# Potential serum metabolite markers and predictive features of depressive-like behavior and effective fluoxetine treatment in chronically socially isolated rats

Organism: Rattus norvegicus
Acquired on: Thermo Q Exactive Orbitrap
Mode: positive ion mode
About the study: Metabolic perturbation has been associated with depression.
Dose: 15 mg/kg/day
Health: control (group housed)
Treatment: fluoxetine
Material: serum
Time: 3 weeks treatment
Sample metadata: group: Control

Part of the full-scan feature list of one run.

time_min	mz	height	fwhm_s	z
6.20	168.1015	1.0e5	17	-
6.20	300.1677	9.2e4	17	-
6.20	202.1434	7.5e4	17	-
6.20	198.1121	5.8e4	20	-
6.20	176.0372	4.7e4	30	-
6.20	294.2265	4.1e4	37	-
6.20	212.1277	3.9e4	23	-
6.20	145.0605	3.7e4	23	-
6.20	641.2192	3.7e4	20	-
6.20	384.0495	3.6e4	17	-
6.20	378.2410	3.2e4	20	-
6.20	366.2628	3.2e4	17	-
6.20	394.0786	3.1e4	37	-
6.25	176.1277	1.2e6	17	1
6.25	221.0359	7.7e5	17	1
6.25	150.0910	3.8e5	26	-
6.25	195.0381	1.9e5	13	-
6.25	290.1227	1.2e5	20	-
6.25	83.0517	1.1e5	27	-
6.25	186.0670	9.4e4	13	-
6.25	234.0674	6.6e4	13	-
6.25	97.0395	3.2e4	20	-
6.25	274.2006	2.9e4	13	-
6.31	156.1380	3.9e5	17	-
6.31	174.1485	2.1e5	20	-
6.31	368.1544	9.4e4	13	-
6.31	373.1093	9.0e4	20	-
6.31	330.2630	5.0e4	20	-
6.31	285.3335	2.5e4	26	-
6.36	104.1068	1.4e6	40	1
6.36	144.9819	1.3e6	30	-
6.36	116.1068	6.1e5	17	-
6.36	124.0867	1.8e5	17	-
6.36	269.0947	1.2e5	17	-
6.36	343.3388	1.1e5	40	-
6.36	328.2473	5.4e4	17	-
6.36	143.1177	5.3e4	46	-
6.36	144.1380	4.9e4	20	-
6.36	155.1176	4.7e4	66	-
6.36	238.1086	3.9e4	23	-
6.36	98.0962	3.9e4	13	-
6.36	96.0572	3.6e4	57	-
6.36	467.2995	3.4e4	17	-
6.36	124.0584	3.1e4	27	-
6.42	316.2473	1.6e6	13	1
6.42	211.0693	1.0e6	17	1
6.42	191.0617	3.8e5	17	-
6.42	141.0098	2.6e5	17	-
6.42	160.0965	2.5e5	17	-
6.42	125.1070	1.9e5	20	-
6.42	250.1431	1.6e5	13	-
6.42	348.1211	1.4e5	13	-
6.42	193.0589	1.0e5	20	-
6.42	254.0808	9.6e4	33	-
6.42	201.9905	8.0e4	50	-
6.42	143.0069	7.7e4	13	-
6.42	258.2056	7.7e4	17	-
6.42	83.0798	6.0e4	17	-
6.42	690.5033	5.7e4	30	-
6.42	254.1115	4.9e4	23	-
6.42	182.0363	3.9e4	13	-
6.42	326.3771	3.3e4	63	-
6.42	89.0707	2.8e4	20	-
6.42	115.0751	2.5e4	20	-
6.42	200.1277	2.0e4	20	-
6.47	314.2315	1.3e6	17	-
6.47	120.0805	5.1e5	17	-
6.47	255.0911	7.3e4	20	-
6.47	63.5224	5.8e4	23	-
6.47	716.5205	5.5e4	30	-
6.47	170.0961	5.2e4	216	-
6.47	175.0861	4.7e4	13	-
6.47	124.0998	3.8e4	46	-
6.53	480.2766	1.0e6	13	-
6.53	116.0704	7.3e5	43	1
6.53	516.2976	6.4e5	13	-
6.53	158.1536	3.7e5	13	-
6.53	210.0868	2.8e5	23	-
6.53	157.0604	1.7e5	13	-
6.53	172.1328	7.8e4	27	-
6.58	242.1743	8.0e5	13	-
6.58	193.0411	6.6e5	17	1
6.58	142.1224	5.0e5	17	-
6.58	436.1591	4.9e5	10	-
6.58	358.1848	2.9e5	13	-
6.58	218.1381	2.0e5	17	-
6.58	111.0550	1.1e5	20	-
6.58	458.1664	9.8e4	10	-
6.58	288.1548	9.6e4	17	-
6.58	188.0703	8.3e4	17	-
6.58	97.0758	8.2e4	20	-
6.58	83.0400	7.6e4	40	-
6.58	76.0392	6.2e4	156	-
6.58	215.9793	4.6e4	23	-
6.58	126.0660	3.8e4	33	-
6.58	158.0961	3.6e4	143	-
6.58	85.0395	3.5e4	77	-
6.64	120.0806	1.4e6	13	1
6.64	151.0306	1.3e6	17	1
6.64	125.0150	1.3e6	23	1
6.64	223.0515	1.2e6	17	1
6.64	222.0675	8.5e5	17	1
6.64	142.0775	6.9e5	17	1
6.64	138.9946	6.1e5	20	-
6.64	312.1102	5.4e5	23	1
6.64	115.0541	5.4e5	17	1
6.64	141.0696	5.0e5	17	1
6.64	167.0693	4.4e5	13	-
6.64	64.0159	4.0e5	50	-
6.64	163.0305	3.9e5	23	-
6.64	220.0811	3.6e5	17	-
6.64	358.1123	3.3e5	13	-
6.64	149.0456	3.3e5	13	-
6.64	182.0808	3.1e5	13	-
6.64	105.0422	2.8e5	60	-
6.64	179.0254	2.5e5	17	-
6.64	181.0411	1.8e5	27	-
6.64	176.1132	1.8e5	20	-
6.64	128.0618	1.7e5	30	-
6.64	152.0258	1.6e5	26	-
6.64	60.0186	1.5e5	17	-
6.64	122.0267	1.5e5	20	-
6.64	140.9913	1.3e5	20	-
6.64	165.0276	1.3e5	27	-
6.64	139.9876	1.2e5	37	-
6.64	170.0723	1.2e5	13	-
6.64	172.0963	1.1e5	23	-
6.64	170.1172	1.0e5	33	-
6.64	312.2159	1.0e5	20	-
6.64	206.0843	1.0e5	17	-
6.64	162.0757	9.9e4	17	-
6.64	162.0226	9.4e4	13	-
6.64	182.0959	8.4e4	13	-
6.64	109.0758	8.3e4	13	-
6.64	251.0478	7.3e4	36	-
6.64	246.0672	7.0e4	17	-
6.64	149.0148	6.8e4	17	-
6.64	169.0643	6.5e4	23	-
6.64	181.0224	5.9e4	13	-
6.64	100.0720	4.9e4	99	-
6.64	188.0914	4.6e4	17	-
6.64	146.0808	4.5e4	26	-
6.64	192.0862	4.1e4	17	-
6.64	154.0228	4.0e4	17	-
6.64	209.1379	3.0e4	153	-
6.69	166.0415	1.7e6	26	1
6.69	60.0446	1.6e6	50	-
6.69	116.0704	8.7e5	40	1
6.69	213.1229	7.3e5	17	1
6.69	200.1641	7.3e5	23	1
6.69	166.0530	7.2e5	13	-
6.69	224.0945	7.2e5	13	-
6.69	303.0701	5.0e5	37	1
6.69	188.1277	4.3e5	20	-
6.69	127.0387	3.9e5	37	-
6.69	463.1651	3.9e5	13	-
6.69	236.0831	3.8e5	23	1
6.69	101.0788	3.7e5	112	-
6.69	456.3306	3.6e5	13	-
6.69	116.0619	2.9e5	17	-
6.69	117.0696	2.5e5	17	-
6.69	130.1224	2.5e5	10	-
6.69	213.9825	2.0e5	17	-
6.69	435.2049	1.9e5	20	-
6.69	129.1043	1.7e5	23	-
6.69	325.0519	1.7e5	23	-
6.69	172.9560	1.6e5	17	-
6.69	83.0515	1.5e5	20	-
6.69	114.0548	1.2e5	16	-
6.69	126.0217	1.1e5	13	-
6.69	141.1019	9.2e4	27	-
6.69	321.1257	9.2e4	20	-
6.69	243.0725	7.8e4	20	-
6.69	180.9895	7.2e4	23	-
6.69	120.0653	7.1e4	20	-
6.69	186.0591	7.0e4	13	-
6.69	542.1408	7.0e4	20	-
6.69	83.0761	5.3e4	57	-
6.69	216.0684	5.2e4	46	-
6.69	83.0462	4.7e4	37	-
6.69	147.9834	4.7e4	83	-
6.69	107.0603	4.6e4	116	-
6.69	151.0580	4.3e4	23	-
6.69	137.9981	3.6e4	20	-
6.69	156.1016	3.6e4	20	-
6.69	136.0213	3.5e4	76	-
6.69	242.1022	3.4e4	60	-
6.69	745.5536	3.3e4	20	-
6.69	63.0440	3.1e4	27	-
6.69	157.0056	3.0e4	46	-
6.75	219.1739	1.5e6	13	-
6.75	365.2425	1.2e6	13	-
6.75	218.1130	9.7e5	13	-
6.75	201.0866	6.7e5	13	1
6.75	216.1590	5.8e5	13	-
6.75	457.1839	5.1e5	13	-
6.75	159.0761	5.0e5	13	-
6.75	158.1172	3.5e5	13	-
6.75	286.2004	3.4e5	13	-
6.75	298.2732	3.0e5	13	-
6.75	459.1807	1.9e5	13	-
6.75	271.0918	1.1e5	20	-
6.75	113.0707	6.8e4	13	-
6.75	80.0367	2.6e4	43	-
6.80	130.0860	5.1e5	169	1
6.80	274.2005	3.0e5	23	1
6.80	322.0912	2.2e5	20	-
6.80	409.1781	1.4e5	17	-
6.80	88.1118	9.5e4	53	-
6.80	369.3516	5.6e4	99	-
6.80	810.5621	5.2e4	30	-
6.80	110.0599	3.7e4	77	-
6.80	229.1179	3.5e4	17	-
6.86	750.5410	1.6e6	13	1
6.86	776.5566	9.6e5	10	1
6.86	780.5878	8.4e5	13	1
6.86	806.6038	1.9e5	13	-
6.91	302.3044	1.4e6	10	-
6.91	724.5256	1.2e6	13	1
6.91	748.5255	7.1e5	13	1
6.91	778.5719	5.1e5	13	1
6.91	83.0682	2.1e5	17	-
6.91	83.0512	1.8e5	20	-
6.91	808.6183	1.7e5	13	1
6.91	272.1849	1.1e5	23	-
6.91	61.0381	5.4e4	73	-
6.91	824.6131	4.2e4	17	-
6.97	533.3242	1.6e6	14	1
6.97	766.5357	5.6e5	17	1
6.97	262.1277	5.2e5	17	1
6.97	286.1521	4.0e5	17	-
6.97	298.1137	4.0e5	14	-
6.97	764.5206	3.6e5	13	1
6.97	516.2978	2.6e5	14	-
6.97	160.0965	1.9e5	20	-
6.97	792.5516	1.7e5	20	1
6.97	244.1172	1.3e5	14	-
6.97	216.1226	9.2e4	33	-
6.97	790.5352	6.0e4	14	-
7.03	740.5206	1.3e6	13	1
7.03	887.5616	6.8e5	20	1
7.03	599.5021	6.1e5	17	1
7.03	782.6019	4.1e5	13	1
7.03	728.5565	1.8e5	17	1
7.03	890.5725	1.7e5	17	1
7.03	810.6336	9.8e4	20	-
7.03	613.5177	8.3e4	17	-
7.03	61.0414	7.8e4	73	-
7.03	341.3040	3.3e4	13	-
7.08	876.5573	1.4e6	17	1
7.08	742.5355	7.9e5	13	1
7.08	242.0935	4.4e5	13	-
7.08	302.1952	3.7e5	13	-
7.08	859.5305	2.6e5	20	1
7.08	442.3518	2.1e5	17	1
7.08	794.5664	1.2e5	24	1
7.08	820.5824	7.1e4	13	-
7.08	784.5451	6.6e4	17	-
7.14	716.5209	1.7e6	13	1
7.14	444.3675	4.1e5	13	1
7.14	275.1747	3.4e5	10	-
7.14	796.5828	3.4e5	17	1
7.14	258.1693	2.4e5	20	-
7.14	601.5171	1.4e5	20	1
7.14	730.5715	1.3e5	17	-
7.14	440.3362	1.3e5	13	-
7.14	61.0406	1.1e5	37	-
7.14	248.1235	1.1e5	13	-
7.14	758.6032	1.0e5	23	-
7.14	252.0779	9.8e4	17	-
7.14	822.5966	4.3e4	23	-
7.19	852.5574	1.7e6	13	1
7.19	880.5886	1.0e6	17	1
7.19	575.5021	7.8e5	13	1
7.19	885.5466	5.8e5	17	1
7.19	116.1059	5.1e5	13	-
7.19	603.5334	4.9e5	20	1
7.19	294.1690	4.5e5	13	-
7.19	835.5307	4.4e5	13	1
7.19	416.3361	3.1e5	13	-
7.19	857.5151	2.7e5	17	1
7.19	134.0809	2.7e5	13	-
7.19	87.0914	2.5e5	10	-
7.19	863.5618	2.4e5	13	1
7.19	625.5174	1.8e5	30	1
7.19	386.2890	1.8e5	13	-
7.19	247.1670	1.7e5	10	-
7.19	292.1573	1.6e5	13	-
7.19	330.2265	1.4e5	17	-
7.19	83.0803	1.1e5	40	-
7.19	577.5169	1.0e5	13	-
7.19	85.0276	1.0e5	17	-
7.19	130.0649	7.2e4	20	-
7.19	732.5864	6.8e4	13	-
7.19	866.5730	6.2e4	17	-
7.19	371.3144	4.4e4	63	-
7.19	193.1626	4.3e4	23	-
7.19	782.5293	4.0e4	27	-
7.19	338.3410	3.7e4	50	-
7.25	267.1155	1.4e6	13	1
7.25	118.0860	1.0e6	73	-
7.25	74.0964	5.5e5	27	-
7.25	772.5826	2.4e5	13	-
7.25	325.1747	4.1e4	27	-
7.31	266.1379	9.1e5	13	-
7.31	99.0803	7.1e5	10	-
7.31	202.1433	3.4e5	17	-
7.31	154.0608	2.3e5	13	-
7.31	83.0514	2.0e5	43	-
7.31	294.0997	1.7e5	20	-
7.31	170.0808	1.7e5	23	-
7.31	83.0399	1.2e5	47	-
7.31	883.5297	1.0e5	20	-
7.31	192.0684	9.6e4	30	-
7.31	131.0894	3.0e4	30	-
7.36	84.0806	1.2e6	57	-
7.36	280.1535	7.2e5	10	-
7.36	340.1018	5.0e5	17	-
7.36	318.1241	4.8e5	17	-
7.36	88.0755	3.9e5	36	-
7.36	218.0841	2.7e5	10	-
7.36	261.1226	2.6e5	13	-
7.36	328.2109	2.4e5	13	-
7.36	83.0680	2.3e5	37	-
7.36	128.1067	2.2e5	23	-
7.36	299.1383	1.8e5	23	-
7.36	172.1328	1.4e5	13	-
7.36	124.0755	1.0e5	20	-
7.36	145.0492	8.2e4	86	-
7.36	276.0894	5.7e4	23	-
7.42	84.0573	1.5e6	33	1
7.42	83.0580	1.4e6	40	-
7.42	166.0529	1.2e6	13	-
7.42	224.0946	1.0e6	13	-
7.42	316.2109	5.2e5	10	-
7.42	364.1379	5.2e5	13	1
7.42	174.1122	4.0e5	13	-
7.42	186.1484	3.7e5	13	-
7.42	192.1591	2.7e5	23	-
7.42	83.0523	2.5e5	20	-
7.42	360.2732	2.3e5	13	-
7.42	413.1406	2.0e5	16	-
7.42	228.1953	1.0e5	66	-
7.42	206.0842	8.6e4	26	-
7.42	170.1172	8.6e4	43	-
7.42	135.0914	8.3e4	16	-
7.42	129.1020	8.0e4	62	-
7.42	201.9907	7.5e4	23	-
7.42	256.1089	5.5e4	13	-
7.42	208.0600	5.5e4	50	-
7.42	212.1489	5.1e4	36	-
7.42	182.0089	4.9e4	96	-
7.42	103.9550	4.8e4	199	-
7.42	326.3772	4.5e4	56	-
7.42	82.0652	3.1e4	40	-
7.47	118.1224	1.2e6	13	-
7.47	233.1516	7.6e5	10	-
7.47	85.0281	6.9e5	16	-
7.47	144.1016	5.9e5	13	-
7.47	342.3356	5.4e5	56	1
7.47	130.1588	5.3e5	62	-
7.47	138.9950	4.8e5	63	-
7.47	335.0209	3.6e5	16	-
7.47	414.9776	3.1e5	13	-
7.47	366.3355	2.9e5	52	-
7.47	370.3669	2.5e5	56	-
7.47	617.2322	2.4e5	13	-
7.47	195.1225	2.2e5	59	-
7.47	122.0962	2.1e5	59	-
7.47	180.0215	2.0e5	99	-
7.47	302.1952	2.0e5	23	-
7.47	284.3303	1.9e5	56	-
7.47	194.1171	1.9e5	52	-
7.47	174.1485	1.8e5	13	-
7.47	125.0707	1.7e5	49	-
7.47	181.9879	1.6e5	33	-
7.47	390.3354	1.6e5	59	-
7.47	126.0217	1.5e5	13	-
7.47	154.0859	1.4e5	20	-
7.47	181.0140	1.4e5	59	-
7.47	184.9851	1.4e5	26	-
7.47	368.3511	1.3e5	56	-
7.47	152.0472	1.2e5	13	-
7.47	83.0412	1.1e5	13	-
7.47	109.5213	1.1e5	76	-
7.47	833.5117	9.6e4	16	1
7.47	254.1369	9.1e4	20	-
7.47	100.1116	8.9e4	27	-
7.47	171.1376	7.6e4	53	-
7.47	213.9824	7.0e4	23	-
7.47	223.1062	6.9e4	33	-
7.47	83.0449	6.7e4	46	-
7.47	251.1845	6.6e4	36	-
7.47	169.9769	5.9e4	53	-
7.47	183.0096	5.3e4	26	-
7.47	186.9805	5.0e4	46	-
7.47	298.3458	4.2e4	46	-
7.47	83.0109	4.2e4	43	-
7.47	137.9982	3.7e4	20	-
7.53	356.2421	1.5e6	13	-
